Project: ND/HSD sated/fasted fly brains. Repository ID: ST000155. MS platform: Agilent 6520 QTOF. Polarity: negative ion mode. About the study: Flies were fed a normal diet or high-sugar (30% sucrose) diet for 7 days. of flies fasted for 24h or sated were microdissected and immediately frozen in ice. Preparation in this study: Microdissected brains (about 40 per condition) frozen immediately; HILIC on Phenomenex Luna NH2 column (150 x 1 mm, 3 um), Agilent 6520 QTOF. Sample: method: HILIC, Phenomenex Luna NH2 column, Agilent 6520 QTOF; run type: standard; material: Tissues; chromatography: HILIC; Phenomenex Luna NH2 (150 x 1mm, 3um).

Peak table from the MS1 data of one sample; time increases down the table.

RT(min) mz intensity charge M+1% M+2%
5.04 908.055 4.8e2 - - -
5.05 120.038 1.2e3 - - -
5.05 706.991 7.7e2 - - -
5.05 963.000 4.8e2 - - -
5.07 366.889 5.2e2 - - -
5.09 263.044 6.1e2 - - -
5.12 370.867 5.3e2 - - -
5.15 194.933 6.8e2 - - -
5.17 187.095 5.0e2 - - -
5.19 212.070 5.3e2 - - -
5.20 132.936 1.2e3 - - -
5.20 270.252 1.0e3 - - -
5.22 171.103 9.5e2 - - -
5.22 156.947 8.8e2 - - -
5.22 227.200 6.8e2 - - -
5.22 354.850 6.0e2 - - -
5.22 807.996 5.2e2 - - -
5.22 253.088 4.8e2 - - -
5.24 241.218 1.1e3 - - -
5.24 235.183 5.7e2 - - -
5.24 388.822 4.8e2 - - -
5.25 262.070 4.8e2 - - -
5.27 327.012 6.2e2 - - -
5.27 173.078 5.4e2 - - -
5.27 370.863 5.2e2 - - -
5.29 263.046 6.4e2 - - -
5.30 336.897 1.2e3 - - -
5.30 194.905 8.3e2 - - -
5.30 174.059 4.8e2 - - -
5.35 325.016 7.5e2 - - -
5.37 186.970 7.1e2 - - -
5.37 706.995 5.9e2 - - -
5.37 274.883 5.5e2 - - -
5.37 279.233 5.1e2 - - -
5.39 156.945 8.9e2 - - -
5.39 1031.988 8.4e2 - - -
5.39 194.937 8.4e2 - - -
5.39 110.975 6.2e2 - - -
5.39 330.983 6.2e2 - - -
5.39 293.174 5.2e2 - - -
5.42 177.041 9.8e2 - - -
5.42 325.020 8.5e2 - - -
5.42 289.908 5.8e2 - - -
5.44 192.902 1.2e3 - - -
5.44 253.019 9.4e2 - - -
5.44 294.889 5.0e2 - - -
5.45 114.926 7.0e2 - - -
5.45 121.029 6.6e2 - - -
5.45 339.036 5.9e2 - - -
5.47 285.046 1.2e3 - - -
5.47 366.886 8.0e2 - - -
5.47 112.984 7.4e2 - - -
5.47 141.015 7.2e2 - - -
5.47 881.026 5.3e2 - - -
5.49 286.101 6.0e2 - - -
5.49 196.903 6.0e2 - - -
5.50 115.076 1.2e3 - - -
5.50 192.902 1.1e3 - - -
5.50 233.045 9.7e2 - - -
5.50 287.911 9.2e2 - - -
5.52 120.036 8.0e2 - - -
5.52 352.854 7.8e2 - - -
5.52 209.931 7.5e2 - - -
5.52 205.161 6.3e2 - - -
5.52 214.911 5.9e2 - - -
5.52 119.975 5.9e2 - - -
5.52 225.079 5.8e2 - - -
5.52 272.879 4.9e2 - - -
5.54 301.218 1.2e3 - - -
5.54 370.866 8.3e2 - - -
5.54 194.905 6.8e2 - - -
5.54 212.076 5.7e2 - - -
5.55 224.056 1.2e3 - - -
5.55 234.923 1.2e3 - - -
5.55 186.974 9.5e2 - - -
5.55 258.922 7.5e2 - - -
5.55 235.180 6.8e2 - - -
5.55 176.929 5.5e2 - - -
5.55 228.202 5.1e2 - - -
5.57 129.092 6.2e2 - - -
5.57 339.032 5.1e2 - - -
5.57 275.105 4.8e2 - - -
5.57 388.815 4.8e2 - - -
5.59 313.219 1.0e3 - - -
5.59 293.888 5.7e2 - - -
5.59 286.105 4.8e2 - - -
5.65 150.940 5.8e2 - - -
5.69 143.107 1.2e3 - - -
5.70 242.219 9.8e2 - - -
5.70 257.239 5.4e2 - - -
5.75 209.067 6.5e2 - - -
5.77 141.016 5.4e2 - - -
5.79 234.922 8.0e2 - - -
5.80 209.934 6.3e2 - - -
5.80 366.884 5.1e2 - - -
5.82 297.241 7.8e2 - - -
5.84 253.017 6.2e2 - - -
5.84 248.041 5.8e2 - - -
5.85 386.815 4.8e2 - - -
5.87 194.934 8.5e2 - - -
5.87 807.994 7.3e2 - - -
5.89 263.043 5.3e2 - - -
5.90 1062.018 5.1e2 - - -
5.92 297.245 8.0e2 - - -
5.94 314.220 8.6e2 - - -
5.95 258.920 6.2e2 - - -
5.97 209.069 6.4e2 - - -
5.99 208.072 1.1e3 - - -
6.00 249.028 1.1e3 - - -
6.00 177.039 8.0e2 - - -
6.00 281.249 6.7e2 - - -
6.02 261.056 9.5e2 - - -
6.02 120.037 6.3e2 - - -
6.02 205.161 5.2e2 - - -
6.05 958.978 7.2e2 - - -
6.05 233.047 7.0e2 - - -
6.07 156.946 6.4e2 - - -
6.09 285.046 8.7e2 - - -
6.09 794.010 4.7e2 - - -
6.10 366.882 5.6e2 - - -
6.12 249.025 9.7e2 - - -
6.12 253.022 7.2e2 - - -
6.12 213.187 6.9e2 - - -
6.17 209.065 5.2e2 - - -
6.22 447.135 6.9e2 - - -
6.27 1017.982 6.3e2 - - -
6.27 194.938 5.3e2 - - -
6.30 205.160 5.1e2 - - -
6.32 177.039 6.4e2 - - -
6.34 208.068 1.2e3 - - -
6.34 285.050 7.4e2 - - -
6.34 293.890 4.8e2 - - -
6.35 310.898 1.0e3 - - -
6.35 336.895 6.9e2 - - -
6.37 300.205 7.8e2 - - -
6.37 807.987 4.9e2 - - -
6.39 301.217 1.1e3 - - -
6.39 209.076 5.4e2 - - -
6.40 261.064 7.2e2 - - -
6.42 212.075 6.4e2 - - -
6.44 794.001 6.6e2 - - -
6.47 194.937 6.4e2 - - -
6.52 388.817 6.1e2 - - -
6.52 386.817 5.1e2 - - -
6.54 968.998 6.0e2 - - -
6.54 214.915 5.1e2 - - -
6.55 135.973 5.6e2 - - -
6.59 605.996 6.2e2 - - -
6.62 209.934 5.5e2 - - -
6.62 319.152 5.3e2 - - -
6.64 171.135 8.0e2 - - -
6.64 253.019 6.6e2 - - -
6.64 156.943 6.6e2 - - -
6.65 366.887 6.5e2 - - -
6.65 112.985 5.3e2 - - -
6.67 110.975 4.9e2 - - -
6.67 185.156 4.8e2 - - -
6.70 121.030 4.8e2 - - -
6.72 958.980 6.0e2 - - -
6.74 364.890 1.1e3 - - -
6.75 263.048 6.5e2 - - -
6.75 225.079 5.9e2 - - -
6.77 186.973 8.5e2 - - -
6.79 120.038 1.0e3 - - -
6.79 214.910 7.1e2 - - -
6.82 135.970 7.8e2 - - -
6.82 327.012 5.1e2 - - -
6.84 112.985 9.8e2 - - -
6.84 253.019 9.5e2 - - -
6.84 209.065 6.9e2 - - -
6.84 233.045 6.9e2 - - -
6.85 212.076 6.7e2 - - -
6.85 1017.984 6.1e2 - - -
6.85 209.933 5.6e2 - - -
6.87 339.034 6.7e2 - - -
6.87 209.069 6.3e2 - - -
6.89 352.854 8.0e2 - - -
6.89 605.996 5.5e2 - - -
6.90 235.181 8.6e2 - - -
6.94 196.902 4.8e2 - - -
6.95 312.902 5.3e2 - - -
6.97 141.016 9.5e2 - - -
6.97 287.913 9.0e2 - - -
6.97 212.913 5.6e2 - - -
6.97 225.080 5.5e2 - - -
6.97 284.267 4.8e2 - - -
6.99 241.218 6.0e2 - - -
6.99 341.027 5.0e2 - - -
7.00 174.057 5.9e2 - - -
7.00 274.052 5.5e2 - - -
7.00 272.880 5.2e2 - - -
7.00 1062.022 4.8e2 - - -
7.02 325.019 9.9e2 - - -
7.02 194.906 7.8e2 - - -
7.02 209.934 6.3e2 - - -
7.02 150.938 6.1e2 - - -
7.02 110.976 5.4e2 - - -
7.02 312.986 5.0e2 - - -
7.02 176.982 4.9e2 - - -
7.04 881.024 6.2e2 - - -
